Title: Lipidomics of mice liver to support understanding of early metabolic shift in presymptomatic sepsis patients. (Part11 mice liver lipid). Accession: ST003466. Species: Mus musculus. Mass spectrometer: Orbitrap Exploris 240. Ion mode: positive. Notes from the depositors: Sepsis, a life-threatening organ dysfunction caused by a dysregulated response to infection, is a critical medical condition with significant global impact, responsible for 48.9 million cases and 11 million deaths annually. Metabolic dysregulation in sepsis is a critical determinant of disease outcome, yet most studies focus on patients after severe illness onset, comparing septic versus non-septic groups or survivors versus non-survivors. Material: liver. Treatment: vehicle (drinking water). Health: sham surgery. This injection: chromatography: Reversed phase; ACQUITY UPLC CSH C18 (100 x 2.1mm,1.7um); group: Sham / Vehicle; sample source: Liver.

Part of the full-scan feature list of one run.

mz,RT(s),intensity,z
243.183,33,1.0e7,2
485.359,33,6.2e6,1
384.772,33,5.2e6,2
202.180,34,1.9e7,1
316.212,35,3.0e7,1
300.217,35,4.2e6,-
279.116,36,1.3e7,-
599.390,36,1.1e7,1
300.199,36,5.1e6,-
221.111,37,3.2e8,1
513.353,37,2.5e6,-
238.099,37,1.3e9,1
207.057,37,5.6e7,1
202.078,37,2.5e7,1
222.086,37,1.1e7,1
203.086,37,4.5e6,-
441.788,37,4.0e6,-
210.058,37,2.6e6,-
430.243,38,1.1e7,1
226.081,38,2.6e6,-
375.210,40,2.0e6,-
344.207,40,2.3e6,1
713.422,41,4.1e6,1
205.079,42,5.7e7,1
471.073,42,5.9e6,1
267.001,42,4.8e6,1
449.349,44,1.8e7,1
393.286,44,1.0e7,1
376.259,44,7.6e6,1
415.211,44,4.2e8,1
460.269,44,1.7e8,1
432.238,44,1.3e8,1
474.285,44,3.8e7,1
453.167,44,1.5e7,1
202.078,44,1.4e7,1
281.138,44,1.2e7,1
846.442,44,1.0e7,1
437.193,44,7.8e6,1
295.118,44,6.4e6,1
397.201,44,5.9e6,1
652.303,44,4.5e6,1
299.121,44,2.9e6,-
488.301,45,2.3e8,1
458.254,45,1.7e7,1
502.316,45,3.7e6,1
446.253,45,3.3e6,1
516.332,45,3.3e6,-
736.353,45,2.7e6,1
203.086,45,2.4e6,-
223.063,45,2.3e6,-
514.297,45,1.9e6,1
498.804,46,1.8e6,-
250.119,46,5.9e6,-
245.111,52,2.3e6,1
223.064,53,1.9e6,-
568.340,59,7.0e7,1
544.340,62,4.1e7,1
526.293,62,1.2e7,1
520.340,64,6.1e7,1
297.082,64,1.2e7,-
223.064,64,8.0e6,-
389.112,64,6.9e6,1
434.170,64,5.1e6,1
299.062,64,4.7e6,-
371.101,64,3.6e6,1
411.094,64,3.1e6,1
298.082,64,2.5e6,-
427.068,64,2.2e6,1
502.293,65,6.4e6,1
546.356,70,3.7e6,1
496.340,81,1.4e8,1
518.322,81,4.0e6,1
634.291,81,2.6e6,1
529.399,85,8.9e6,1
454.293,85,7.0e6,1
463.131,85,5.0e7,1
371.101,85,2.5e7,1
508.188,85,2.3e7,1
297.082,85,1.9e7,-
445.120,85,1.8e7,1
223.064,85,1.7e7,-
522.355,85,1.4e7,1
480.157,85,1.1e7,1
299.062,85,7.6e6,-
485.113,85,6.9e6,1
501.087,85,6.1e6,1
298.082,85,4.4e6,-
202.078,85,3.4e6,1
299.078,85,2.8e6,1
355.070,85,2.7e6,1
522.204,85,2.7e6,1
281.051,85,2.3e6,1
224.063,85,2.0e6,1
225.043,85,1.9e6,-
604.363,86,3.6e6,1
531.274,86,1.9e6,1
480.309,89,4.0e6,1
524.371,114,4.6e7,1
269.226,118,4.7e6,1
286.229,118,3.5e6,1
255.211,118,2.0e6,1
559.131,120,3.9e6,1
568.191,120,2.1e6,1
554.176,120,1.5e8,1
371.101,120,1.2e8,1
537.149,120,3.6e7,1
582.207,120,3.4e7,1
482.324,120,1.2e7,1
519.139,120,1.2e7,1
355.070,120,7.8e6,1
223.064,120,5.9e6,-
575.105,120,5.4e6,1
596.223,120,5.1e6,1
445.120,120,2.0e6,1
202.078,121,7.8e6,1
284.331,122,4.0e6,1
745.514,129,5.9e6,1
415.237,129,4.0e6,1
685.577,129,2.8e6,-
686.574,130,1.2e7,1
353.266,130,7.6e6,1
691.530,131,9.5e6,1
707.503,131,2.5e6,1
690.533,131,2.3e6,-
714.605,132,2.7e6,1
742.637,132,1.8e6,1
371.101,134,4.7e6,1
440.410,135,4.7e7,1
656.226,174,3.3e7,1
202.078,174,1.4e7,1
628.194,175,3.3e8,1
371.101,175,2.9e7,1
223.064,175,1.9e7,-
611.168,175,1.8e7,1
445.120,175,9.0e6,1
593.158,175,7.1e6,1
649.124,175,6.7e6,1
670.242,175,4.2e6,1
355.070,175,3.9e6,1
633.150,175,3.2e6,1
203.086,175,2.6e6,-
389.112,175,2.2e6,1
225.060,175,1.9e6,-
224.063,176,2.7e6,-
742.637,188,1.2e7,1
747.592,188,6.0e6,1
801.576,188,5.9e6,1
443.268,188,3.4e6,1
741.640,188,2.7e6,-
763.565,188,2.0e6,1
381.298,189,2.1e7,1
739.606,189,3.0e6,1
359.316,189,1.8e6,1
770.668,190,2.2e6,1
445.120,194,9.0e6,1
522.204,194,7.5e6,1
468.441,196,2.6e7,1
416.373,199,1.3e7,1
409.271,199,4.2e6,1
763.606,199,2.1e6,1
371.316,200,4.9e7,1
393.298,200,1.8e7,1
444.405,200,8.3e6,1
259.190,200,7.2e6,1
430.389,200,3.8e6,1
371.101,206,2.5e6,1
478.178,206,2.3e6,1
723.588,206,2.2e6,1
362.298,206,1.9e6,2
538.145,214,1.2e7,1
521.118,214,9.2e6,1
723.588,218,2.0e6,1
532.391,221,6.2e6,1
504.360,221,2.6e6,1
459.302,221,2.3e6,1
476.329,221,2.2e6,1
540.426,223,8.8e6,1
884.543,224,3.3e6,1
702.213,224,5.1e8,1
202.078,224,1.5e7,1
685.187,224,7.3e6,1
667.176,224,7.1e6,-
723.142,224,6.4e6,1
744.261,224,6.0e6,1
371.101,224,4.5e6,1
669.175,224,4.1e6,1
203.086,224,3.6e6,-
707.169,224,2.8e6,1
315.093,224,2.5e6,-
429.088,224,2.0e6,-
730.245,225,3.4e7,1
758.275,225,7.1e6,1
445.120,225,6.2e6,1
668.176,225,5.0e6,-
223.063,225,2.4e6,-
594.158,225,2.4e6,-
593.158,225,3.8e6,-
628.194,225,2.0e6,1
338.342,235,2.3e6,1
596.223,249,2.2e7,1
519.139,249,3.0e6,1
762.180,261,4.5e6,1
552.197,267,5.7e6,1
801.552,269,3.7e6,1
822.482,269,3.6e6,1
829.584,269,2.5e6,1
612.163,273,1.9e7,1
552.197,283,3.1e6,1
828.553,284,2.0e6,1
804.264,285,2.9e7,1
776.232,285,3.8e8,1
832.295,285,7.5e6,-
833.295,285,6.4e6,1
797.161,285,5.7e6,1
818.280,285,5.3e6,1
781.186,285,2.5e6,1
202.078,286,9.9e6,1
741.195,286,4.2e6,1
203.086,286,2.3e6,-
670.468,288,4.3e6,1
726.530,288,4.2e6,1
762.180,294,8.3e6,1
568.457,300,3.8e6,1
804.554,304,3.9e6,1
778.538,310,1.9e6,1
780.554,315,1.2e7,1
762.180,317,5.5e6,1
790.211,318,3.1e6,1
808.512,320,2.1e6,1
804.554,321,1.0e7,1
854.569,321,6.6e6,1
670.242,325,2.5e7,1
876.560,331,3.9e6,1
830.569,340,7.4e7,1
902.575,341,3.8e6,1
852.553,341,3.1e6,1
762.507,343,2.7e6,1
780.554,343,1.1e7,1
686.182,344,1.2e7,1
730.538,344,5.6e6,1
804.554,346,7.2e6,1
626.216,352,7.6e6,1
792.554,354,3.6e6,1
788.522,363,8.2e6,1
806.569,364,1.2e8,1
828.551,364,6.1e6,1
780.554,364,2.9e7,1
778.536,364,1.9e6,1
756.554,365,3.9e7,1
818.569,366,2.3e6,1
202.078,368,6.3e6,1
907.314,368,5.2e6,-
878.282,368,1.9e7,1
892.299,368,4.3e6,1
871.180,368,2.2e6,1
815.214,368,1.9e6,-
738.507,368,1.9e6,1
850.251,369,2.5e8,1
832.584,369,2.8e6,1
906.314,369,6.4e6,-
908.313,369,4.8e6,1
762.507,371,2.0e6,1
626.216,375,1.9e6,1
702.214,377,7.1e6,1
685.187,377,1.9e6,1
730.245,378,5.1e6,1
782.569,379,2.2e8,1
804.551,379,1.1e7,1
820.525,379,2.4e6,1
768.554,380,4.4e6,1
698.499,380,3.2e6,1
754.561,380,2.6e6,1
730.245,392,1.6e7,1
723.143,392,4.2e6,1
744.260,393,4.2e6,1
702.214,393,2.4e7,1
707.169,393,5.8e6,1
595.137,393,4.3e6,1
667.176,393,2.0e6,1
764.522,395,6.8e6,1
738.507,395,3.6e6,1
759.590,396,2.4e6,1
776.522,396,2.0e6,1
756.554,396,7.0e7,1
369.352,396,4.9e6,-
794.569,396,4.7e6,1
744.554,397,2.8e7,1
790.537,397,2.7e6,1
834.571,400,1.8e6,1
703.575,402,4.3e7,1
725.555,402,1.9e6,1
828.551,403,4.3e7,1
846.529,403,2.6e6,-
831.563,403,2.0e6,-
829.053,404,3.0e6,-
422.762,404,2.6e6,-
1262.819,404,2.0e6,-
844.525,406,1.1e7,1
825.544,406,5.5e6,-
203.086,406,5.5e6,-
1228.324,406,4.0e6,2
818.059,406,3.5e6,2
890.523,406,3.4e6,-
740.522,406,1.3e7,1
806.569,407,2.5e9,1
830.558,407,6.5e6,-
201.646,407,3.5e6,-
202.078,408,2.5e7,1
826.043,408,6.2e6,1
826.546,408,2.9e6,2
860.037,408,1.8e6,-
1220.339,408,4.2e6,2
1232.336,408,4.0e6,-
817.558,408,3.4e6,-
770.570,410,6.4e6,1
706.539,410,3.1e6,-
1254.831,410,2.8e6,2
859.538,410,2.3e6,-
896.539,410,1.8e6,-
738.647,418,4.9e6,1
832.585,419,2.6e8,1
854.567,419,1.6e7,1
836.544,420,1.1e7,1
870.541,420,3.7e6,1
744.260,430,2.2e7,1
772.292,431,2.2e6,1
792.553,431,2.6e6,1
732.554,432,2.2e7,1
536.165,432,2.9e6,-
925.513,432,1.9e6,-
909.545,433,3.8e6,1
537.166,433,2.0e6,-
932.621,434,2.9e6,-
931.610,434,2.6e6,-
904.591,435,1.0e8,1
887.564,435,2.5e7,1
627.535,435,1.9e7,1
784.624,435,2.0e6,-
202.078,436,2.5e7,1
930.608,436,4.4e6,-
623.502,436,2.6e6,-
802.042,436,2.1e6,2
782.569,437,2.5e9,1
858.599,437,8.4e6,1
933.626,437,1.9e6,-
764.522,438,4.5e8,1
783.476,438,7.8e6,-
783.498,438,5.9e6,-
203.086,438,5.4e6,-
792.519,438,2.0e6,2
801.544,438,1.9e6,-
1184.835,438,1.9e6,-
837.611,438,1.8e6,-
794.060,439,2.5e6,2
1183.300,439,1.8e6,2
786.504,441,4.9e6,1
804.551,442,3.0e7,1
820.524,442,7.9e6,1
830.567,448,1.5e7,1
846.541,448,4.4e6,1
760.201,449,6.1e6,1
852.231,450,4.6e6,1
808.585,450,3.5e8,1
820.584,451,9.5e6,1
790.538,451,1.1e8,1
812.545,451,1.6e7,1
880.590,452,3.3e6,1
1182.335,453,2.3e6,1
1172.819,453,1.9e6,-
398.762,453,2.5e6,-
763.585,453,1.9e6,-
778.546,455,3.6e6,-
758.569,455,3.2e9,1
202.078,456,2.6e7,1
203.086,457,6.6e6,-
812.039,457,1.8e6,-
834.597,457,7.6e6,1
1156.323,457,4.8e6,2
842.521,457,3.9e6,1
1159.337,457,2.8e6,2
769.556,458,5.5e6,2
777.541,458,5.3e6,2
1148.337,458,4.5e6,2
399.264,458,1.9e6,-
780.551,459,4.2e7,1
796.525,459,1.1e7,1
741.192,459,2.7e6,1
776.232,459,4.5e6,1
781.055,459,2.8e6,-
1182.331,459,2.4e6,2
848.542,461,2.2e6,1
700.234,468,7.6e6,1
822.540,469,7.3e6,1
820.585,470,2.6e7,1
784.584,470,5.3e8,1
806.567,470,2.8e7,1
834.600,470,1.1e7,1
740.522,471,1.4e8,1
762.504,471,6.3e6,1
1480.038,471,4.0e6,1
